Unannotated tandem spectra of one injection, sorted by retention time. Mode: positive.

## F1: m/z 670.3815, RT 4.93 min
381.260	100
315.105	94
527.316	43
503.244	28
169.042	15
171.141	15
111.043	15
382.265	14
171.063	13
211.127	12

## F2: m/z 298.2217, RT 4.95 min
184.076	100
159.067	77
185.081	51
172.077	40
186.090	35
173.083	12
160.076	9
175.071	8
200.104	8
198.093	8

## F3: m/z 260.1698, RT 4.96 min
260.167	100
175.064	67
147.068	19
146.061	15
188.073	14
176.071	12
177.066	9
162.053	7
206.937	7
202.083	6

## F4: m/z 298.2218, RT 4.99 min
298.217	100
184.076	29
185.083	22
159.068	19
172.076	17
168.080	9
186.088	7
198.091	6
296.203	4
175.065	3

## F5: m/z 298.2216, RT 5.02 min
298.218	100
184.078	29
159.069	21
185.083	19
172.077	19
186.092	7
168.081	6
198.089	4
173.084	4
160.072	3

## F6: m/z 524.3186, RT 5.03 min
211.133	100
357.191	73
381.260	62
169.049	26
263.123	16
382.261	15
229.134	14
153.128	13
358.196	12
171.137	11

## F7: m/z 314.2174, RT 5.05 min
175.064	100
188.072	53
159.068	40
312.222	28
146.061	26
147.067	23
174.059	22
189.076	22
186.061	19
184.078	19

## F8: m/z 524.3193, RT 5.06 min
381.263	100
211.132	81
357.193	62
382.265	13
153.127	12
187.059	7
97.103	7
272.163	6
59.074	6
329.150	6

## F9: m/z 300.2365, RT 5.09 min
300.232	100
298.216	61
159.070	22
184.076	22
172.076	15
185.080	12
186.091	7
160.073	7
173.079	3
198.088	2

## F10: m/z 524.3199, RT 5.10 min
381.258	100
357.190	53
211.129	36
169.045	17
120.023	9
366.242	8
203.019	7
135.117	6
187.051	6
327.117	6

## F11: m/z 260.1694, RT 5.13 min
175.065	100
186.053	34
147.071	31
176.070	22
146.061	19
188.073	17
258.152	17
133.053	13
160.071	12
187.056	12

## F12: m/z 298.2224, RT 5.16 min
184.076	100
185.083	82
159.069	54
172.075	38
168.080	19
186.092	18
198.091	12
173.083	11
160.073	7
158.060	5

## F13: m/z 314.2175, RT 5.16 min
175.063	100
159.068	64
198.089	55
172.077	55
188.071	53
146.061	32
162.057	28
184.075	27
212.104	21
160.072	16

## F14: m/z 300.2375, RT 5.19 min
298.218	100
159.069	47
184.076	43
172.076	35
185.084	27
186.090	13
173.081	6
168.081	6
198.089	4
160.073	4

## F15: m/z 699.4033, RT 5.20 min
315.106	100
407.274	95
503.242	49
333.111	44
553.337	43
408.277	40
555.345	36
409.292	27
211.127	27
357.196	25

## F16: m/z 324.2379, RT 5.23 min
324.235	100
198.090	49
184.079	48
172.074	45
159.069	43
160.079	27
173.083	18
186.098	16
168.090	11
240.151	10

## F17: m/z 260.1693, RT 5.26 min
260.166	100
175.064	33
188.069	19
258.150	15
147.963	7
147.069	5
161.049	5
158.062	5
133.054	5
146.054	5

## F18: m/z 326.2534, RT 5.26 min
324.234	100
172.074	96
198.093	58
159.067	47
184.077	40
173.084	25
185.088	21
199.100	20
191.035	13
186.093	13

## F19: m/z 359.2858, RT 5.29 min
153.129	100
135.118	64
69.071	30
171.139	25
97.065	18
93.069	15
109.103	13
128.144	10
101.061	9
107.086	9

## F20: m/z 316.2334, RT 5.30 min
159.070	100
314.212	71
175.065	51
172.077	33
160.073	30
186.093	29
188.070	20
162.056	18
147.068	13
298.218	12

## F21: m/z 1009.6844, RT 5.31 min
171.139	100
189.145	47
153.127	45
172.142	19
341.272	19
359.280	16
293.124	12
239.091	11
135.116	9
257.098	8

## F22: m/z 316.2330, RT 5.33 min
159.068	100
314.210	69
175.061	48
162.053	44
186.089	42
172.074	39
298.210	18
176.072	16
187.099	16
158.059	12

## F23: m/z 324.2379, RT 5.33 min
172.075	100
198.090	94
184.075	88
159.067	49
185.082	31
160.076	30
186.091	29
190.032	20
225.111	19
173.080	18

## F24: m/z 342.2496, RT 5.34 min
184.075	100
159.071	57
340.226	57
198.094	44
244.138	38
172.079	36
160.071	35
324.235	32
162.053	32
158.059	31

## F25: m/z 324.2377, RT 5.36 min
324.234	100
172.076	58
184.076	34
198.089	33
159.068	20
185.085	17
186.093	11
173.085	8
199.102	8
160.075	6

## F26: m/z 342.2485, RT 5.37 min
342.245	100
159.071	49
186.094	28
172.076	23
162.053	18
340.228	18
160.069	16
158.061	14
81.068	14
198.085	13

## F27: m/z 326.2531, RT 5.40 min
326.249	100
324.230	47
172.075	41
173.078	32
159.069	25
183.061	12
146.031	11
198.096	11
190.035	11
160.074	11

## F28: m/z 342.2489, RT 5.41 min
340.230	100
159.071	76
172.078	71
198.086	70
158.062	62
184.078	60
324.235	51
200.109	48
196.076	39
175.063	38

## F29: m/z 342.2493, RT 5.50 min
342.245	100
159.069	20
172.075	18
183.068	14
340.235	13
186.085	12
162.062	11
324.238	10
244.133	10
160.071	9

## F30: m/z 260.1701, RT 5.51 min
175.062	100
186.054	31
147.071	29
258.150	26
188.066	19
146.061	17
189.075	16
176.070	15
200.074	11
158.061	9

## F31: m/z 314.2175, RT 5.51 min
314.217	100
186.053	29
175.065	23
146.059	18
226.094	14
264.167	9
141.977	9
155.023	9
147.055	8
188.076	8

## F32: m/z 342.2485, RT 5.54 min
342.245	100
159.070	17
340.233	13
324.225	13
200.102	11
175.064	9
188.069	9
172.074	8
186.090	6
163.053	6

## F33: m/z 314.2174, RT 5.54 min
314.214	100
175.064	29
146.062	23
188.072	14
147.062	12
184.113	9
186.060	9
162.061	8
176.065	8
312.201	8

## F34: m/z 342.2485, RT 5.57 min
342.245	100
159.069	31
175.061	22
188.072	19
183.074	14
186.059	11
340.250	10
162.057	10
198.094	9
172.081	9

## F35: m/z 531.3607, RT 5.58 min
153.128	100
171.138	74
161.132	57
179.144	46
137.135	40
135.117	39
95.084	24
163.148	16
181.156	15
97.064	11

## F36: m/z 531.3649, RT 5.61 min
153.129	100
181.159	64
199.169	62
163.148	56
171.138	47
179.145	26
161.135	24
137.132	22
135.120	22
107.076	10

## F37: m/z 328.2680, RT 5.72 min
326.248	100
172.073	65
184.074	36
185.083	24
159.066	23
146.023	22
139.008	20
263.112	19
186.076	19
215.132	19

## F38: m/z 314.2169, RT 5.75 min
175.063	100
146.062	99
188.067	51
189.077	49
186.055	45
312.190	39
263.215	26
168.080	23
147.069	21
286.220	21

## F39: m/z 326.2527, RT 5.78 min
185.083	100
172.076	84
184.080	80
159.069	58
186.090	54
190.035	48
160.070	33
191.031	31
242.959	24
170.061	22

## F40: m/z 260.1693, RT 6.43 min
260.166	100
175.064	57
146.062	21
147.066	21
162.053	20
186.053	19
188.070	12
189.073	11
200.081	7
157.085	6

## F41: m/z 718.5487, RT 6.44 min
577.518	100
578.522	41
239.239	19
339.290	14
579.528	12
313.272	9
265.257	9
282.275	8
266.262	7
308.293	7

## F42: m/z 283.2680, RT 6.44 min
186.056	100
188.070	55
175.062	39
93.069	19
146.061	18
189.075	17
174.057	12
214.086	10
241.147	10

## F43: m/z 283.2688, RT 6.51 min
186.057	100
226.101	34
146.061	28
199.072	19
201.075	18
91.051	16
175.057	15
202.085	15
174.087	14
180.096	13

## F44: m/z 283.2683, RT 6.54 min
186.054	100
175.061	33
188.072	11
226.094	10
158.053	9
174.059	9
215.095	9
135.118	8
147.065	8
198.094	8

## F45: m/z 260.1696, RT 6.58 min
175.062	100
146.061	50
188.072	39
148.071	23
258.152	16
147.068	15
244.103	15
172.070	14
154.064	13
186.055	12

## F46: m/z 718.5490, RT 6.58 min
577.515	100
265.256	26
282.274	25
578.523	24
313.276	20
239.234	18
121.100	18
95.085	15
308.300	14
575.500	14

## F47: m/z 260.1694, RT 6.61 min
260.166	100
175.063	57
188.070	17
176.069	16
186.057	11
146.062	8
187.057	8
147.071	7
258.144	5
159.065	4

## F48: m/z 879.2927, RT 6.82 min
471.104	100
473.101	46
172.116	26
472.108	21
116.055	7
286.037	7
474.101	7
174.112	3
288.028	3
475.088	2

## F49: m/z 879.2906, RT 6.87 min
471.108	100
473.100	85
472.104	56
172.118	47
173.125	17
213.136	15
176.928	14
475.087	13
128.142	11
474.098	11

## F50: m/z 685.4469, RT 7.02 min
685.440	100
643.302	7
553.339	1
644.304	1
683.226	1
667.201	1
363.311	1
461.937	1
496.290	1
215.142	1

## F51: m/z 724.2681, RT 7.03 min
685.440	100
686.437	32
683.235	28
685.232	16
684.245	8
667.202	4
686.231	4
687.445	3
669.204	2

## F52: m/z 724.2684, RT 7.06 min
685.442	100
683.240	34
686.446	33
685.237	16
684.240	14
667.215	6
686.235	5
359.049	3
415.114	2
703.444	2

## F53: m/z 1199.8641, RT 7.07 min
537.400	100
538.402	25
685.441	14
577.338	8
539.398	8
686.447	6
579.340	3

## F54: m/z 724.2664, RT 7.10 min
685.439	100
686.442	29
683.233	23
685.240	8
684.246	5
667.201	3
687.447	3
415.106	2
703.439	2
668.220	2

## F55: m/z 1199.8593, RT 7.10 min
537.397	100
538.399	25
685.437	11
539.394	7
686.438	5
577.336	4

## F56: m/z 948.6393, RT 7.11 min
286.182	100
288.198	61
287.186	16
289.199	7
290.207	2

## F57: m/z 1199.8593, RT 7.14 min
537.395	100
538.398	24
685.437	11
539.396	6
686.442	4

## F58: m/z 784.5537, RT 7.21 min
122.097	100
123.099	23
124.090	13
72.092	9
197.128	9
495.287	8
328.088	8
608.397	8
120.093	7
666.346	6

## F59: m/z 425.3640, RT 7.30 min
423.329	100
216.097	18
348.294	12

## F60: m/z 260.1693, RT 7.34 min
175.062	100
186.057	39
147.068	34
188.070	19
146.059	18
258.147	16
189.072	15
174.061	11
200.072	7
190.075	6

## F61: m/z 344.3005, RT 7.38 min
341.394	100
328.258	45
329.269	45
188.060	20
330.260	18
342.223	17
241.233	15
123.100	14
314.248	14
321.138	13

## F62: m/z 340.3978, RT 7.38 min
241.164	100
237.112	86
162.053	83

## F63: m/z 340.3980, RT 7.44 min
340.393	100
221.061	4
189.075	4
292.224	4
301.071	4
188.068	3
135.001	3

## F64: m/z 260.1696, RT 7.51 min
175.064	100
186.055	32
188.072	23
176.069	20
258.149	20
146.059	19
147.067	14
174.052	13
200.076	12
159.065	11

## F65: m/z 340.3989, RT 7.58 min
340.395	100
188.078	4
338.352	4
233.106	4
317.130	3
257.261	3

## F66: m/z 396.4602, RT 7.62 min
396.457	100
214.249	24
394.354	12
228.275	11
134.099	9
135.001	8

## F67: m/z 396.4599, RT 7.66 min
396.458	100
214.264	11
191.019	4
228.267	4
212.226	4
162.054	4

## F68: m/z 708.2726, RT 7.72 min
667.240	100
669.233	42
668.237	25
433.108	16
651.204	11
670.233	11
383.087	9
685.236	8
299.026	8
317.036	8

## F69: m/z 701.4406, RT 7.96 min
701.436	100
226.959	14
362.182	11
698.926	10
343.140	9
256.262	8
323.040	8
148.966	8
698.514	7
294.936	7

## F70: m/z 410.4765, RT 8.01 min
410.473	100
257.223	8
229.280	8

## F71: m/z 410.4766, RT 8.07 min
228.266	100
214.263	47
90.978	28
226.257	22

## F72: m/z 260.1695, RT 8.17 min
175.063	100
147.070	28
186.050	16
188.074	14
258.148	12
176.074	10
104.050	10
146.064	9
174.054	9
203.095	7

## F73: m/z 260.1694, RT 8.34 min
260.167	100
175.063	45
147.070	11
146.059	11
188.074	10
258.151	9
190.086	7
186.059	7
159.071	6
144.082	5

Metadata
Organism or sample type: Pseudomonas aeruginosa
Acquired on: microTOF LC
Extract: ethyl acetate/methanol
Genotype: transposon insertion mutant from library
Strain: PA14
Data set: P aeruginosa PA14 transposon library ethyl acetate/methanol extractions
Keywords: proteomics
Accession: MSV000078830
